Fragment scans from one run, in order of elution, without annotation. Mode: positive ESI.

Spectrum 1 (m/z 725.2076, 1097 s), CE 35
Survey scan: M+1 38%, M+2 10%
{"data": {"578.9247": 100,"573.1615": 8,"555.0252": 10,"537.2588": 4,"453.1323": 7,"437.0129": 10,"434.9382": 12,"427.0396": 12,"409.1230": 7,"375.1667": 5,"301.1734": 5,"291.1439": 5,"289.0442": 13,"285.0253": 5}}

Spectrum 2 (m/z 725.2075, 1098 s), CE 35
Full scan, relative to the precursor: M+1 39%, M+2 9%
{"data": {"578.9603": 100,"573.0768": 9,"561.0376": 3,"555.0411": 10,"453.0885": 6,"436.9473": 10,"434.9926": 14,"426.9789": 13,"409.1901": 7,"375.1441": 7,"301.0857": 4,"291.0352": 5,"289.1086": 18,"285.1285": 4}}

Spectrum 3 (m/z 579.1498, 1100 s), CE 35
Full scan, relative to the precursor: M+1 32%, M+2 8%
{"data": {"561.0233": 10,"453.0226": 28,"435.0464": 9,"428.0080": 9,"426.9367": 100,"411.1619": 8,"410.1501": 7,"409.0345": 48,"303.1204": 11,"301.0613": 19,"291.0729": 50,"289.0713": 16,"271.1211": 7,"247.1866": 18}}

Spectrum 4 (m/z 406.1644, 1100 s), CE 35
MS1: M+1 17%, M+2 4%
{"data": {"388.0977": 5,"259.0921": 100}}

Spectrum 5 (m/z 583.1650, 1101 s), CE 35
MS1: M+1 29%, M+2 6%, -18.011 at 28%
{"data": {"565.0296": 100,"547.0443": 48,"546.4349": 4,"529.0269": 6,"463.1356": 3,"445.1167": 4}}

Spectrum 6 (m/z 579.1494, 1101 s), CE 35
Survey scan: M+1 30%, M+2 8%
{"data": {"561.0552": 8,"513.3914": 8,"452.9644": 27,"435.1113": 8,"428.0885": 12,"426.9713": 100,"411.2240": 9,"410.1652": 7,"409.0767": 49,"303.2188": 10,"301.0726": 21,"291.0927": 54,"289.0209": 18,"247.1336": 20}}

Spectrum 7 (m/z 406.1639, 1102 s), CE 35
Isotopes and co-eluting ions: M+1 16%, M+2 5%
{"data": {"388.1560": 4,"259.1353": 100}}

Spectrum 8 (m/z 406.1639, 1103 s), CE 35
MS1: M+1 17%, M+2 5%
{"data": {"388.1478": 3,"260.1204": 10,"259.1022": 100}}

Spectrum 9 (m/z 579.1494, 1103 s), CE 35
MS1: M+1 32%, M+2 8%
{"data": {"560.9893": 10,"513.2775": 7,"453.0286": 25,"428.1171": 10,"426.9984": 100,"411.1523": 9,"410.1498": 7,"409.0614": 44,"303.0926": 11,"301.0551": 20,"291.0628": 47,"289.0144": 16,"271.0985": 9,"247.1447": 18}}

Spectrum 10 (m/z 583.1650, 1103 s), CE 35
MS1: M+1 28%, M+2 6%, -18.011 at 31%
{"data": {"566.0048": 100,"548.2275": 57,"547.6011": 18,"530.1718": 11,"512.1940": 6,"476.0758": 4,"464.0027": 4,"463.0268": 4,"446.1202": 6}}

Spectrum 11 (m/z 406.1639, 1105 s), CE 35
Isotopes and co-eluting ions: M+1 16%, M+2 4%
{"data": {"388.1454": 4,"260.1513": 9,"259.1084": 100}}

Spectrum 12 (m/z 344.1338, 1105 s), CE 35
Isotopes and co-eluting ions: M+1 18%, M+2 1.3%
{"data": {"308.9822": 14,"181.9664": 9,"180.0684": 10,"165.0063": 100,"147.0624": 67}}

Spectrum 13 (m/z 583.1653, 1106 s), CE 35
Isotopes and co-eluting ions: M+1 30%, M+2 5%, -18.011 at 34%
{"data": {"564.9620": 100,"547.0877": 54,"529.0826": 6,"462.9512": 4,"445.1003": 4}}

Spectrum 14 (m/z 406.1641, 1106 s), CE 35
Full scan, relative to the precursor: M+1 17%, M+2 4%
{"data": {"388.0656": 4,"260.1311": 9,"259.1168": 100}}

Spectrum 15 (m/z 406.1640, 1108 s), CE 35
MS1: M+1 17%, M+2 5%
{"data": {"388.0574": 4,"260.1727": 9,"259.1139": 100}}

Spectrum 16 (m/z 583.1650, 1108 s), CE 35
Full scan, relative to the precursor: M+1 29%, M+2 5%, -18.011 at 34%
{"data": {"565.0469": 100,"547.0587": 55,"529.1446": 5,"463.0016": 4,"445.1023": 4}}

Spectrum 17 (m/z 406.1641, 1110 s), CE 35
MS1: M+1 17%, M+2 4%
{"data": {"388.0914": 5,"260.1288": 9,"259.1446": 100}}

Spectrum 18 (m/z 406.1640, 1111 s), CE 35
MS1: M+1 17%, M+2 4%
{"data": {"388.0988": 5,"260.0952": 10,"259.1213": 100}}

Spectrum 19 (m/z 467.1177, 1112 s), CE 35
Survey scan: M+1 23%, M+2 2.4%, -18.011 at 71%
{"data": {"449.1120": 100,"431.0918": 16,"347.1016": 3}}

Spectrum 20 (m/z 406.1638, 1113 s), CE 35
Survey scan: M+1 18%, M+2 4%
{"data": {"388.1760": 6,"260.1406": 10,"259.1170": 100}}

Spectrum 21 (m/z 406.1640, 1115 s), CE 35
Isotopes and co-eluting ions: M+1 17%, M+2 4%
{"data": {"388.1087": 7,"276.9199": 3,"260.1197": 9,"259.1265": 100}}

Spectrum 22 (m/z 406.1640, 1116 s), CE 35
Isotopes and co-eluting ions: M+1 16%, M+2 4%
{"data": {"388.1230": 8,"277.0291": 5,"260.1548": 10,"259.0844": 100}}

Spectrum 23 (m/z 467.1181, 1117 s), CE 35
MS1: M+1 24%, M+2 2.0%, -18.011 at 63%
{"data": {"449.1080": 100,"431.0718": 14}}

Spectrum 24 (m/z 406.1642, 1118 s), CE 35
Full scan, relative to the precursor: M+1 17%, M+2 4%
{"data": {"388.0901": 11,"276.9642": 6,"260.1035": 10,"259.1070": 100,"209.1140": 4}}

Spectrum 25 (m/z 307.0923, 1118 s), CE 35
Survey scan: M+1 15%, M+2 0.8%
{"data": {"290.0594": 13,"289.0052": 100,"262.0727": 4,"260.9561": 29,"192.0627": 14,"174.1039": 6,"146.1395": 3}}

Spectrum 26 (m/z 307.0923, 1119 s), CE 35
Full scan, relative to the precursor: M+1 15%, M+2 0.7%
{"data": {"289.9820": 16,"288.9803": 100,"262.0392": 4,"260.9395": 28,"192.0546": 12,"174.0574": 6}}

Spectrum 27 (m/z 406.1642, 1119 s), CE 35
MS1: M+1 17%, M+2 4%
{"data": {"388.1061": 13,"276.9806": 7,"260.0888": 10,"259.1274": 100,"209.0932": 6}}

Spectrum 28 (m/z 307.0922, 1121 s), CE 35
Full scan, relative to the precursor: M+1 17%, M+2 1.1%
{"data": {"290.0441": 13,"289.0075": 100,"262.0318": 3,"261.0623": 25,"192.0550": 14,"174.0759": 6,"146.1388": 3}}

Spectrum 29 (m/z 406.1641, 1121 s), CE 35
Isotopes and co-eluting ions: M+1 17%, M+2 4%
{"data": {"388.1459": 14,"276.9647": 9,"260.1479": 10,"259.1151": 100,"209.0912": 7}}

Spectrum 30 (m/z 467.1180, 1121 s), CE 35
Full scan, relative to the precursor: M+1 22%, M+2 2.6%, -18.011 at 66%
{"data": {"449.1022": 100,"431.1291": 15,"347.0258": 3}}

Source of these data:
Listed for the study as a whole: Jatropha curcas, blank sample
MS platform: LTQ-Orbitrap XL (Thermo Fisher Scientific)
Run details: dev stage: stage 1 (female flower-buds); tissue: fruit; isolate: KDRI2022_SE15_JC0001; organism: Jatropha curcas
Dataset: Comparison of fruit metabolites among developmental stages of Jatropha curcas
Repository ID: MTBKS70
